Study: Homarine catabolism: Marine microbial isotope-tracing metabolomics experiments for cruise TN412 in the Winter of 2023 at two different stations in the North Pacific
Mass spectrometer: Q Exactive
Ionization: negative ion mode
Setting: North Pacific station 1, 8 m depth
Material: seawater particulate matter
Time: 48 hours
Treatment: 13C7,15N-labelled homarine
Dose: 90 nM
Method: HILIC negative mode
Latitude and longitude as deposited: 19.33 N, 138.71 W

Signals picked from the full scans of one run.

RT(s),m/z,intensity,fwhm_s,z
1291,111.019,2.5e4,9,-
1292,61.027,9.3e4,11,-
1292,61.009,5.1e4,13,-
1292,300.980,4.7e4,8,-
1292,137.035,4.7e4,7,-
1292,148.112,4.6e4,16,-
1292,108.019,3.4e4,5,-
1293,180.958,3.0e4,13,-
1293,116.079,2.4e4,9,-
1294,134.985,1.0e5,48,-
1294,114.019,3.5e4,6,-
1294,114.935,2.7e4,8,-
1294,148.961,2.3e4,10,-
1297,95.979,3.7e4,14,-
1297,227.057,3.0e4,5,-
1297,125.035,3.6e4,13,-
1298,184.937,2.1e5,170,-
1298,71.013,4.9e4,42,-
1299,96.969,1.4e5,112,-
1299,117.928,3.3e4,12,-
1300,212.877,3.5e4,21,-
1300,211.278,3.2e4,21,-
1301,146.024,4.7e4,36,-
1301,80.916,4.2e4,38,-
1301,144.975,3.5e4,32,-
1302,268.933,3.3e4,9,-
1303,224.930,2.7e4,8,-
1304,163.062,1.2e5,9,-
1304,109.941,1.2e5,26,-
1304,274.919,3.1e4,12,-
1305,61.036,9.6e4,39,-
1305,283.630,3.9e4,7,-
1305,237.124,3.1e4,4,-
1305,144.110,2.5e4,8,-
1307,82.029,1.2e5,10,-
1307,122.035,1.2e5,8,-
1307,141.001,9.8e4,54,-
1307,107.024,9.2e4,9,-
1307,96.008,5.1e4,49,-
1307,113.035,3.1e4,9,-
1308,186.933,9.3e4,101,-
1308,97.040,6.4e4,19,-
1308,137.035,5.5e4,22,-
1308,111.019,4.4e4,17,-
1308,99.019,4.2e4,8,-
1309,154.959,1.8e5,276,-
1310,134.985,1.2e5,27,-
1310,61.009,5.5e4,8,-
1310,98.966,4.8e4,86,-
1310,157.011,4.3e4,31,-
1310,180.958,3.8e4,17,-
1311,101.060,2.0e5,216,-
1311,129.055,6.0e4,98,-
1311,78.918,2.9e4,17,-
1311,314.911,2.7e4,11,-
1312,72.008,2.9e4,6,-
1313,212.975,4.0e4,24,-
1313,294.924,3.6e4,10,-
1313,238.892,2.3e4,5,-
1314,256.236,4.5e4,11,-
1314,151.039,3.9e4,33,-
1314,96.996,4.4e4,27,-
1315,68.013,2.2e5,7,-
1315,92.024,1.9e5,6,-
1315,136.051,1.3e5,7,-
1315,82.040,8.1e4,31,-
1315,131.035,7.4e4,6,-
1315,108.019,7.0e4,9,-
1315,171.067,6.8e4,13,-
1315,160.964,6.7e4,55,-
1315,133.051,6.2e4,17,-
1315,114.019,5.2e4,25,-
1315,186.078,4.6e4,6,-
1315,94.029,4.2e4,20,-
1316,132.056,2.0e5,7,-
1316,145.051,1.7e5,17,-
1316,148.051,1.3e5,6,-
1316,120.056,1.3e5,5,-
1316,134.035,1.1e5,4,-
1316,107.024,1.0e5,6,-
1316,95.024,9.5e4,7,-
1316,81.045,9.3e4,27,-
1316,105.045,9.3e4,8,-
1316,118.040,8.4e4,8,-
1316,121.040,8.3e4,14,-
1316,130.040,8.2e4,32,-
1316,65.997,7.9e4,26,-
1316,110.035,7.7e4,16,-
1316,150.066,7.3e4,18,-
1316,124.051,7.3e4,10,-
1316,157.051,7.0e4,21,-
1316,123.055,6.8e4,21,-
1316,171.138,6.1e4,128,-
1316,90.009,5.8e4,39,-
1316,111.055,5.5e4,35,-
1316,144.056,4.2e4,6,-
1316,178.975,4.2e4,23,-
1316,187.062,4.1e4,9,-
1316,87.019,4.0e4,39,-
1316,133.040,3.7e4,9,-
1316,99.044,3.0e4,24,-
1317,156.939,2.6e4,12,-
1318,118.941,1.9e5,4,-
1318,188.939,1.7e5,4,-
1318,166.957,1.6e5,4,-
1318,228.932,1.5e5,5,-
1318,80.011,1.4e5,4,-
1318,144.975,9.3e4,5,-
1318,61.027,6.5e4,12,-
1319,61.004,6.7e4,54,-
1319,110.043,2.2e4,6,-
1320,136.948,3.9e4,45,-
1320,249.970,3.6e4,19,-
1324,175.062,6.4e4,9,-
1324,149.046,5.2e4,8,-
1324,120.988,3.0e4,15,-
1324,119.024,3.0e4,12,-
1325,61.115,2.0e5,18,-
1325,117.928,3.9e4,11,-
1325,95.979,3.4e4,18,-
1326,102.055,4.6e4,99,-
1326,228.940,3.6e4,10,-
1326,212.877,3.6e4,22,-
1327,162.067,4.7e4,16,-
1328,122.035,1.2e5,6,-
1328,66.008,8.1e4,8,-
1328,159.067,6.5e4,9,-
1328,125.035,5.5e4,20,-
1328,328.925,3.9e4,11,-
1328,84.019,2.8e4,9,-
1329,61.008,3.8e4,8,-
1329,96.056,2.9e4,8,-
1329,199.170,2.7e4,7,-
1329,292.908,2.7e4,11,-
1330,140.965,2.8e4,7,-
1332,101.060,1.8e5,65,-
1332,134.985,1.0e5,10,-
1332,226.905,3.2e4,16,-
1332,124.051,3.1e4,6,-
1333,198.966,2.5e4,15,-
1334,146.024,3.9e4,20,-
1335,143.070,4.0e4,21,-
1336,238.892,2.7e4,24,-
1337,61.027,7.6e4,17,-
1337,178.975,4.2e4,8,-
1339,140.965,3.7e4,11,-
1340,61.115,1.9e5,22,-
1340,78.918,3.8e4,8,-
1341,114.019,4.0e4,8,-
1341,148.112,3.7e4,11,-
1342,145.051,1.2e5,6,-
1342,66.008,8.6e4,6,-
1342,65.997,5.8e4,29,-
1342,99.019,4.3e4,8,-
1342,108.019,4.0e4,10,-
1342,133.051,3.8e4,8,-
1342,208.953,3.5e4,7,-
1343,249.970,4.1e4,25,-
1343,256.236,4.0e4,16,-
1344,137.035,4.7e4,5,-
1344,337.906,3.8e4,23,-
1344,95.979,3.3e4,9,-
1344,235.121,3.1e4,13,-
1347,61.004,4.4e4,17,-
1348,61.017,1.1e5,15,-
1348,300.980,4.5e4,8,-
1349,157.011,4.3e4,12,-
1349,157.086,3.9e4,13,-
1349,199.170,3.8e4,25,-
1349,121.040,3.8e4,19,-
1349,262.908,3.6e4,15,-
1349,328.925,3.0e4,7,-
1349,283.629,4.1e4,14,-
1350,76.981,4.2e4,6,-
1350,228.070,3.6e4,32,-
1350,99.044,2.9e4,8,-
1351,114.019,2.7e4,9,-
1352,214.081,1.5e5,11,-
1352,141.000,9.3e4,7,-
1352,300.905,3.6e4,23,-
1352,178.975,3.1e4,9,-
1354,61.027,6.1e4,12,-
1354,95.979,2.6e4,8,-
1354,136.948,2.5e4,7,-
1355,169.098,4.4e4,78,-
1355,234.933,2.9e4,8,-
1355,114.935,2.5e4,10,-
1356,125.035,3.8e4,13,-
1356,94.029,3.4e4,24,-
1356,328.926,2.9e4,8,-
1357,122.035,6.5e4,7,-
1357,175.062,4.1e4,17,-
1357,294.937,3.4e4,13,-
1357,133.051,3.2e4,8,-
1358,61.027,7.6e4,14,-
1358,111.936,3.6e4,14,-
1358,171.067,3.6e4,11,-
1358,137.035,3.0e4,9,-
1359,61.005,5.1e4,11,-
1359,96.008,4.4e4,8,-
1359,212.877,3.7e4,27,-
1360,276.901,3.1e4,8,-
1361,237.124,4.7e4,67,-
1362,61.115,1.7e5,9,-
1363,141.001,1.0e5,42,-
1363,87.019,2.8e4,12,-
1364,80.011,1.6e5,5,-
1365,314.911,4.4e4,26,-
1365,180.957,4.1e4,35,-
1365,98.966,2.9e4,5,-
1366,71.013,5.2e4,21,-
1366,212.132,4.5e4,78,-
1367,292.917,3.2e4,24,-
1368,113.035,3.8e4,7,-
1369,122.035,8.6e4,17,-
1369,108.019,5.1e4,16,-
1369,140.965,3.9e4,18,-
1369,274.919,3.3e4,12,-
1370,61.027,5.9e4,8,-
1370,226.903,3.1e4,33,-
1371,292.908,3.9e4,9,-
1371,228.070,3.9e4,7,-
1372,156.908,9.9e4,20,-
1372,157.086,2.6e4,8,-
1372,103.039,2.3e4,8,-
1373,158.908,5.1e4,23,-
1374,118.941,2.2e5,3,-
1374,294.904,1.8e5,6,-
1374,144.975,1.5e5,7,-
1374,80.011,1.4e5,6,-
1374,78.918,7.7e4,6,-
1374,76.981,4.2e4,35,-
1377,199.170,4.7e4,20,-
1377,256.236,3.5e4,21,-
1377,262.908,2.8e4,7,-
1378,151.039,3.6e4,5,-
1378,136.948,3.5e4,13,-
1378,78.958,3.5e4,14,-
1378,117.928,3.4e4,12,-
1378,354.891,3.0e4,8,-
1379,134.985,1.3e5,47,-
1379,95.979,2.4e4,4,-
1380,220.944,3.7e4,20,-
1380,294.924,3.8e4,25,-
1380,276.901,3.1e4,8,-
1380,100.039,2.4e4,8,-
1381,232.949,9.5e4,66,-
1382,61.027,6.9e4,24,-
1382,212.017,5.0e4,105,-
1382,157.011,3.7e4,16,-
1383,122.035,1.3e5,5,-
1386,98.024,1.6e5,13,-
1386,212.975,5.3e4,49,-
1386,87.019,4.3e4,15,-
1386,212.963,4.1e4,14,-
1386,272.943,2.9e4,6,-
1387,274.919,5.3e4,29,-
1387,173.046,4.1e4,13,-
1388,180.957,4.1e4,20,-
1388,314.911,4.1e4,16,-
1388,136.948,3.1e4,6,-
1389,136.961,4.5e4,26,-
1390,61.115,1.8e5,34,-
1390,61.004,5.4e4,7,-
1390,211.277,4.1e4,92,-
1390,120.019,3.3e4,7,-
1390,146.072,3.2e4,12,-
1391,232.962,7.8e4,54,-
1391,300.905,3.9e4,20,-
1391,118.941,3.8e4,16,-
1391,192.975,2.6e4,20,-
1392,119.024,7.6e4,15,-
1392,174.965,3.3e4,9,-
1394,169.098,4.9e4,40,-
1394,234.933,3.6e4,15,-
1395,152.983,8.0e4,36,-
1395,156.948,4.6e4,13,-
1395,196.941,3.3e4,9,-
1395,194.964,2.0e5,66,-
1395,168.960,2.0e5,48,-
1395,112.998,3.2e4,13,-
1395,227.057,2.6e4,7,-
1395,103.039,2.5e4,8,-
1396,96.969,1.4e5,83,-
1396,254.944,1.3e5,54,-
1396,74.993,1.2e5,66,-
1397,190.942,7.7e4,55,-
1397,148.112,5.5e4,66,-
1397,292.916,4.2e4,6,-
1398,228.940,7.8e4,49,-
1398,216.089,3.7e4,7,-
1398,148.961,3.7e4,20,-
1398,237.124,3.4e4,7,-
1399,294.937,4.9e4,33,-
1400,61.004,6.0e4,18,-
1400,136.961,4.1e4,13,-
1400,132.019,3.5e4,7,-
1400,196.935,3.0e4,10,-
1401,176.941,6.8e4,21,-
1401,166.957,4.2e4,16,-
1401,174.965,3.3e4,6,-
1401,135.035,3.3e4,7,-
1402,254.932,9.7e4,55,-
1402,98.966,5.0e4,15,-
1402,212.877,3.3e4,36,-
1402,135.067,2.8e4,8,-
1403,234.957,7.7e4,65,-
1403,260.937,6.6e4,78,-
1403,144.975,4.8e4,9,-
1403,116.034,3.0e4,9,-
1404,268.933,6.3e4,41,-
1404,196.940,3.9e4,9,-
1404,199.170,3.8e4,7,-
1404,157.086,3.7e4,9,-
1406,157.011,5.1e4,22,-
1406,159.030,4.0e4,10,-
1406,103.039,3.6e4,11,-
1408,110.043,9.0e4,22,-
1409,220.084,3.5e4,6,-
1409,107.043,1.5e5,17,-
1409,142.040,3.5e4,7,-
1409,170.056,2.8e4,9,-
1410,133.051,1.6e5,17,-
1410,61.027,8.2e4,17,-
1410,228.070,5.3e4,23,-
1410,164.082,3.4e4,9,-
1412,214.082,1.6e5,10,-
1412,294.937,4.7e4,18,-
1412,160.062,3.5e4,7,-
1412,154.025,2.6e4,10,-
1415,117.020,3.9e4,8,-
1415,228.089,3.1e4,11,-
1416,78.958,5.5e4,34,-
1416,117.928,3.9e4,32,-
1419,152.046,2.1e5,18,-
1419,283.630,4.3e4,33,-
1422,61.027,8.8e4,19,-
1422,140.965,3.5e4,6,-
1422,112.984,8.5e4,53,-
1422,96.996,6.9e4,34,-
1423,61.004,5.3e4,22,-
1423,211.277,5.0e4,9,-
1423,122.071,3.8e4,11,-
1423,176.082,3.5e4,10,-
1423,185.083,3.3e4,9,-
1424,234.945,6.0e4,19,-
1424,227.057,3.9e4,12,-
1424,93.020,3.4e4,7,-
1425,97.003,1.0e5,10,-
1425,212.132,5.5e4,61,-
1425,162.078,5.2e4,17,-
1426,212.017,6.1e4,64,-
1426,169.098,4.9e4,9,-
1427,76.981,4.5e4,31,-
1427,231.089,4.0e4,17,-
1428,171.138,8.5e4,51,-
1428,294.924,5.1e4,13,-
1428,147.019,4.9e4,8,-
1429,146.024,5.2e4,44,-
1430,127.014,1.3e5,10,-
1430,176.057,9.5e4,16,-
1431,147.067,2.2e5,34,-
1431,155.045,2.2e5,30,-
1431,171.067,2.1e5,33,-
1431,137.046,2.0e5,32,-
1431,202.073,1.9e5,20,-
1431,89.013,1.9e5,27,-
1431,115.014,1.8e5,22,-
1431,149.035,1.8e5,44,-
1431,117.020,1.8e5,5,-
1431,100.039,1.7e5,32,-
1431,144.056,1.6e5,44,-
1431,147.030,1.6e5,12,-
1431,128.034,1.5e5,7,-
1431,96.056,1.5e5,13,-
1431,172.051,1.4e5,5,-
1431,167.045,1.3e5,26,-
1431,156.041,1.3e5,24,-
1431,190.073,1.3e5,22,-
1431,221.068,1.3e5,22,-
1431,209.068,1.2e5,17,-
1431,194.057,1.2e5,38,-
1431,228.089,1.2e5,18,-
1431,188.057,1.2e5,22,-
1431,159.030,1.2e5,22,-
1431,218.068,1.2e5,16,-
1431,232.084,1.2e5,25,-
1431,146.071,1.2e5,39,-
1431,207.052,1.1e5,10,-
1431,190.062,1.1e5,28,-
1431,170.056,1.1e5,11,-
1431,186.078,1.1e5,11,-
1431,180.077,1.1e5,20,-
1431,172.062,1.1e5,13,-
1431,141.066,1.1e5,18,-
1431,94.040,1.0e5,9,-
1431,207.088,1.0e5,28,-
1431,173.083,1.0e5,5,-
1431,223.083,9.9e4,11,-
1431,167.057,9.8e4,22,-
